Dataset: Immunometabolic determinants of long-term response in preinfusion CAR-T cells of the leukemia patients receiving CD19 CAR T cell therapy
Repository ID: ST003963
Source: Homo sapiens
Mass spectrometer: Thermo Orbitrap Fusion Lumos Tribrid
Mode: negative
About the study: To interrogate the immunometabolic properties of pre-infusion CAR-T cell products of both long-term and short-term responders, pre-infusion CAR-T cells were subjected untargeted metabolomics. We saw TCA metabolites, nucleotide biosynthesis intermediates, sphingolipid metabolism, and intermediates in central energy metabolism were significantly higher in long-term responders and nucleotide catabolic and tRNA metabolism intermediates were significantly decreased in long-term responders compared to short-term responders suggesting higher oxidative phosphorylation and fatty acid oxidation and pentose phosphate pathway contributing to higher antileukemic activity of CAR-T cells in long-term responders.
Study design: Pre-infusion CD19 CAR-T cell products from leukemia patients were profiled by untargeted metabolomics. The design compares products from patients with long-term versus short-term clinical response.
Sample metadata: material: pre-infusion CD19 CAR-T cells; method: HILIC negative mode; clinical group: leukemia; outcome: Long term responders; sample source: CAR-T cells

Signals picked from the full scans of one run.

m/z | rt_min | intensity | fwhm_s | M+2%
163.840 | 5.16 | 7.0e4 | 6 | -
195.045 | 5.16 | 7.0e4 | 4 | -
148.864 | 5.16 | 6.2e4 | 4 | -
96.922 | 5.16 | 5.9e4 | 4 | -
217.858 | 5.16 | 5.6e4 | 3 | -
201.683 | 5.16 | 5.2e4 | 5 | -
132.868 | 5.16 | 4.8e4 | 15 | -
170.911 | 5.16 | 4.1e4 | 6 | -
219.855 | 5.17 | 7.0e4 | 5 | -
221.852 | 5.17 | 5.8e4 | 5 | -
110.899 | 5.17 | 4.8e4 | 5 | -
134.865 | 5.17 | 2.9e4 | 24 | -
133.014 | 5.18 | 5.8e4 | 5 | -
175.025 | 5.18 | 5.7e4 | 5 | -
116.004 | 5.18 | 5.7e4 | 9 | -
155.911 | 5.18 | 3.1e4 | 5 | -
157.908 | 5.18 | 2.8e4 | 7 | -
118.001 | 5.19 | 4.1e4 | 6 | -
87.009 | 5.22 | 2.2e5 | 3 | -
202.055 | 5.24 | 5.5e4 | 4 | -
312.909 | 5.26 | 5.5e4 | 12 | -
330.919 | 5.29 | 9.7e4 | 9 | -
276.932 | 5.29 | 8.0e4 | 9 | -
258.921 | 5.29 | 6.9e4 | 10 | -
332.916 | 5.29 | 3.7e4 | 9 | -
202.090 | 5.32 | 1.6e5 | 8 | -
116.010 | 5.35 | 1.1e5 | 24 | -
158.847 | 5.35 | 8.7e4 | 13 | -
115.040 | 5.36 | 2.7e5 | 31 | -
166.132 | 5.36 | 1.9e5 | 8 | -
166.835 | 5.37 | 6.2e4 | 4 | -
202.055 | 5.38 | 4.4e4 | 4 | -
193.816 | 5.40 | 3.7e4 | 16 | -
180.860 | 5.42 | 3.5e4 | 35 | -
128.999 | 5.43 | 2.2e5 | 6 | -
223.029 | 5.43 | 1.3e5 | 4 | -
225.026 | 5.43 | 1.3e5 | 4 | -
227.023 | 5.43 | 4.1e4 | 5 | -
178.859 | 5.43 | 2.7e4 | 34 | -
130.996 | 5.43 | 1.4e5 | 7 | -
